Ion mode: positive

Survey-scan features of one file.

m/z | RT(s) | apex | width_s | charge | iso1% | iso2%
153.127 | 229 | 5.5e4 | 84 | - | - | -
286.074 | 229 | 3.3e4 | 21 | - | - | -
164.092 | 231 | 4.3e4 | 84 | - | - | -
579.605 | 233 | 3.0e4 | 12 | - | - | -
100.076 | 235 | 1.0e5 | 75 | - | - | -
342.141 | 236 | 3.6e5 | 17 | 1 | 13 | -
310.149 | 236 | 1.4e5 | 19 | 1 | 18 | -
300.108 | 236 | 1.1e5 | 21 | - | - | -
579.572 | 236 | 4.6e4 | 10 | - | - | -
579.669 | 236 | 3.6e4 | 10 | - | - | -
158.117 | 236 | 3.2e4 | 16 | - | - | -
317.134 | 238 | 3.6e4 | 23 | - | - | -
200.092 | 238 | 2.9e4 | 21 | - | - | -
138.055 | 240 | 3.3e5 | 17 | 1 | 6 | -
113.132 | 240 | 1.6e5 | 127 | - | - | -
197.855 | 240 | 1.0e5 | 31 | - | - | -
113.060 | 240 | 9.9e4 | 23 | - | - | -
237.087 | 240 | 8.0e4 | 25 | - | - | -
579.503 | 240 | 7.2e4 | 10 | - | - | -
191.200 | 240 | 6.0e4 | 96 | - | - | -
322.090 | 240 | 5.7e4 | 14 | - | - | -
345.166 | 240 | 5.2e4 | 12 | - | - | -
579.518 | 240 | 5.2e4 | 6 | - | - | -
579.556 | 240 | 4.5e4 | 8 | - | - | -
129.127 | 240 | 4.5e4 | 157 | - | - | -
187.126 | 240 | 4.3e4 | 67 | - | - | -
579.365 | 240 | 3.7e4 | 8 | - | - | -
131.070 | 240 | 3.5e4 | 25 | - | - | -
130.086 | 240 | 3.3e4 | 79 | - | - | -
210.076 | 240 | 3.2e4 | 27 | - | - | -
188.852 | 240 | 3.2e4 | 90 | - | - | -
196.060 | 240 | 2.9e4 | 125 | - | - | -
818.914 | 242 | 1.1e5 | 249 | 1 | 21 | -
276.053 | 242 | 9.6e4 | 23 | - | - | -
203.118 | 242 | 9.0e4 | 16 | - | - | -
171.101 | 242 | 4.2e4 | 192 | - | - | -
374.108 | 242 | 3.5e4 | 12 | - | - | -
221.092 | 244 | 7.1e4 | 31 | - | - | -
322.113 | 244 | 5.0e4 | 16 | - | - | -
197.852 | 244 | 4.3e4 | 14 | - | - | -
426.160 | 246 | 5.6e4 | 16 | - | - | -
250.093 | 246 | 4.5e4 | 10 | - | - | -
494.198 | 246 | 4.5e4 | 12 | - | - | -
251.106 | 246 | 3.0e4 | 16 | - | - | -
409.134 | 248 | 6.0e4 | 14 | - | - | -
272.113 | 248 | 3.7e4 | 18 | - | - | -
121.128 | 248 | 3.6e4 | 63 | - | - | -
431.115 | 248 | 2.9e4 | 14 | - | - | -
338.656 | 250 | 8.6e4 | 12 | 2 | 22 | -
350.090 | 250 | 8.0e4 | 14 | - | - | -
182.985 | 250 | 5.5e4 | 162 | - | - | -
434.123 | 250 | 4.4e4 | 20 | - | - | -
380.157 | 250 | 3.0e4 | 16 | - | - | -
289.092 | 252 | 3.7e4 | 16 | - | - | -
324.129 | 252 | 3.0e4 | 14 | - | - | -
204.123 | 254 | 3.8e4 | 27 | - | - | -
261.066 | 254 | 3.0e4 | 43 | - | - | -
326.613 | 254 | 2.9e4 | 33 | - | - | -
436.342 | 256 | 6.2e4 | 122 | - | - | -
579.439 | 256 | 6.0e4 | 31 | - | - | -
186.173 | 256 | 5.6e4 | 35 | - | - | -
176.074 | 256 | 3.1e4 | 16 | - | - | -
232.027 | 256 | 2.9e4 | 16 | - | - | -
185.165 | 258 | 2.1e5 | 31 | 2 | 18 | -
227.102 | 258 | 1.3e5 | 33 | - | - | -
152.057 | 258 | 7.9e4 | 14 | - | - | -
286.074 | 258 | 3.7e4 | 16 | - | - | -
256.084 | 258 | 3.5e4 | 10 | - | - | -
438.154 | 258 | 3.2e4 | 18 | - | - | -
261.144 | 258 | 2.9e4 | 16 | - | - | -
298.114 | 260 | 4.3e5 | 18 | 1 | 12 | -
142.086 | 260 | 8.0e4 | 16 | - | - | -
390.139 | 260 | 7.8e4 | 27 | - | - | -
354.176 | 260 | 5.8e4 | 16 | - | - | -
355.102 | 260 | 4.9e4 | 31 | - | - | -
145.049 | 262 | 4.5e5 | 37 | - | - | -
227.139 | 262 | 4.1e5 | 14 | 1 | 12 | -
220.118 | 262 | 3.7e5 | 14 | 1 | 10 | -
365.155 | 262 | 4.8e4 | 20 | - | - | -
166.072 | 262 | 4.5e4 | 16 | - | - | -
240.180 | 262 | 3.6e4 | 16 | - | - | -
175.096 | 262 | 3.4e4 | 18 | - | - | -
218.139 | 262 | 3.2e4 | 16 | - | - | -
272.095 | 262 | 2.9e4 | 14 | - | - | -
195.123 | 264 | 1.1e5 | 16 | - | - | -
392.096 | 264 | 9.0e4 | 12 | - | - | -
552.143 | 264 | 9.0e4 | 12 | - | - | -
231.123 | 264 | 6.8e4 | 12 | - | - | -
267.144 | 264 | 5.1e4 | 12 | - | - | -
540.612 | 264 | 5.0e4 | 54 | - | - | -
284.170 | 264 | 4.8e4 | 12 | - | - | -
220.100 | 264 | 4.1e4 | 21 | - | - | -
579.590 | 264 | 3.5e4 | 23 | - | - | -
579.572 | 264 | 3.3e4 | 14 | - | - | -
212.149 | 264 | 3.3e4 | 12 | - | - | -
124.039 | 264 | 3.2e4 | 47 | - | - | -
182.117 | 266 | 1.7e5 | 12 | - | - | -
218.060 | 266 | 9.4e4 | 162 | - | - | -
197.857 | 266 | 5.1e4 | 62 | - | - | -
362.144 | 266 | 4.4e4 | 12 | - | - | -
207.159 | 266 | 4.3e4 | 161 | - | - | -
579.477 | 266 | 4.0e4 | 25 | - | - | -
111.044 | 266 | 3.9e4 | 83 | - | - | -
151.035 | 266 | 3.7e4 | 200 | - | - | -
305.113 | 266 | 3.3e4 | 25 | - | - | -
110.060 | 266 | 3.0e4 | 82 | - | - | -
171.138 | 266 | 2.9e4 | 37 | - | - | -
199.060 | 268 | 2.4e5 | 16 | 1 | 9 | -
811.418 | 268 | 1.6e5 | 230 | - | - | -
311.124 | 268 | 6.9e4 | 12 | - | - | -
406.711 | 268 | 5.9e4 | 10 | - | - | -
216.086 | 268 | 4.5e4 | 18 | - | - | -
127.112 | 268 | 3.9e4 | 17 | - | - | -
579.576 | 268 | 3.4e4 | 14 | - | - | -
158.003 | 270 | 4.2e5 | 92 | - | - | -
201.008 | 270 | 1.7e5 | 166 | 1 | 8 | -
163.133 | 270 | 1.6e5 | 136 | 1 | 10 | -
1118.724 | 270 | 7.6e4 | 129 | - | - | -
298.149 | 270 | 7.0e4 | 16 | - | - | -
124.015 | 270 | 4.0e4 | 113 | - | - | -
579.410 | 270 | 3.4e4 | 17 | - | - | -
145.122 | 270 | 3.2e4 | 12 | - | - | -
281.123 | 270 | 3.1e4 | 16 | - | - | -
326.628 | 270 | 3.1e4 | 19 | - | - | -
181.086 | 272 | 1.0e5 | 12 | - | - | -
281.113 | 272 | 9.5e4 | 10 | - | - | -
286.103 | 272 | 7.5e4 | 10 | - | - | -
217.118 | 272 | 5.9e4 | 10 | - | - | -
751.250 | 272 | 4.5e4 | 12 | - | - | -
167.013 | 272 | 4.3e4 | 51 | - | - | -
163.075 | 272 | 4.3e4 | 14 | - | - | -
196.097 | 272 | 4.1e4 | 17 | - | - | -
379.207 | 272 | 3.6e4 | 12 | - | - | -
155.003 | 272 | 3.3e4 | 129 | - | - | -
154.061 | 272 | 3.2e4 | 8 | - | - | -
443.159 | 274 | 1.4e5 | 8 | - | - | -
231.170 | 274 | 8.1e4 | 14 | - | - | -
717.200 | 274 | 4.0e4 | 8 | - | - | -
204.159 | 274 | 3.7e4 | 12 | - | - | -
381.085 | 274 | 3.7e4 | 12 | - | - | -
429.067 | 274 | 3.3e4 | 10 | - | - | -
309.144 | 275 | 1.1e5 | 10 | - | - | -
309.130 | 275 | 3.8e4 | 14 | - | - | -
214.071 | 275 | 3.2e4 | 19 | - | - | -
163.152 | 275 | 3.1e4 | 23 | - | - | -
542.201 | 277 | 4.4e5 | 10 | 1 | 21 | -
239.139 | 277 | 3.1e5 | 12 | 1 | 13 | -
237.160 | 277 | 1.1e5 | 10 | - | - | -
281.106 | 277 | 7.2e4 | 12 | - | - | -
131.070 | 277 | 3.7e4 | 14 | - | - | -
357.213 | 277 | 3.3e4 | 8 | - | - | -
146.117 | 279 | 8.7e4 | 13 | - | - | -
488.133 | 279 | 5.5e4 | 10 | - | - | -
236.092 | 279 | 3.7e4 | 26 | - | - | -
370.153 | 281 | 3.6e5 | 12 | 1 | 13 | -
440.176 | 281 | 1.3e5 | 10 | - | - | -
176.074 | 281 | 8.1e4 | 12 | - | - | -
811.919 | 281 | 6.4e4 | 115 | - | - | -
293.149 | 281 | 5.4e4 | 10 | - | - | -
279.134 | 281 | 3.9e4 | 8 | - | - | -
181.073 | 281 | 3.9e4 | 8 | - | - | -
330.118 | 281 | 3.1e4 | 10 | - | - | -
129.055 | 283 | 4.4e5 | 10 | 1 | 5 | -
195.087 | 283 | 3.2e5 | 239 | - | - | -
391.284 | 283 | 3.0e5 | 200 | - | - | -
336.165 | 283 | 1.6e5 | 10 | 1 | 13 | -
382.153 | 283 | 1.4e5 | 10 | - | - | -
313.089 | 283 | 9.9e4 | 10 | - | - | -
470.172 | 283 | 7.2e4 | 8 | - | - | -
480.171 | 283 | 6.5e4 | 10 | - | - | -
160.133 | 283 | 6.3e4 | 10 | - | - | -
289.176 | 283 | 5.2e4 | 10 | - | - | -
325.113 | 283 | 3.9e4 | 11 | - | - | -
368.155 | 283 | 3.8e4 | 30 | - | - | -
266.069 | 283 | 3.6e4 | 10 | - | - | -
178.036 | 283 | 3.0e4 | 37 | - | - | -
302.105 | 285 | 7.5e4 | 10 | - | - | -
810.917 | 287 | 3.3e5 | 244 | - | - | -
631.198 | 287 | 2.2e5 | 10 | 1 | 25 | -
452.176 | 287 | 1.4e5 | 17 | 1 | 18 | -
288.180 | 287 | 1.1e5 | 13 | - | - | -
187.180 | 287 | 1.0e5 | 11 | 2 | 34 | -
349.160 | 287 | 6.3e4 | 8 | - | - | -
248.185 | 287 | 6.0e4 | 11 | - | - | -
405.069 | 287 | 5.7e4 | 10 | - | - | -
288.431 | 287 | 4.9e4 | 19 | - | - | -
247.129 | 287 | 4.8e4 | 11 | - | - | -
205.086 | 287 | 3.0e4 | 19 | - | - | -
329.086 | 287 | 2.8e4 | 15 | - | - | -
318.155 | 289 | 2.2e5 | 9 | 1 | 15 | -
370.171 | 289 | 1.9e5 | 11 | 1 | 11 | -
404.153 | 289 | 1.3e5 | 9 | 1 | 14 | -
248.149 | 289 | 1.2e5 | 9 | - | - | -
127.112 | 289 | 6.2e4 | 11 | - | - | -
191.091 | 289 | 6.0e4 | 11 | - | - | -
373.816 | 289 | 5.1e4 | 8 | - | - | -
173.081 | 289 | 5.0e4 | 13 | - | - | -
383.904 | 289 | 4.3e4 | 15 | 3 | 62 | -
420.126 | 289 | 4.3e4 | 9 | - | - | -
224.128 | 289 | 3.6e4 | 15 | - | - | -
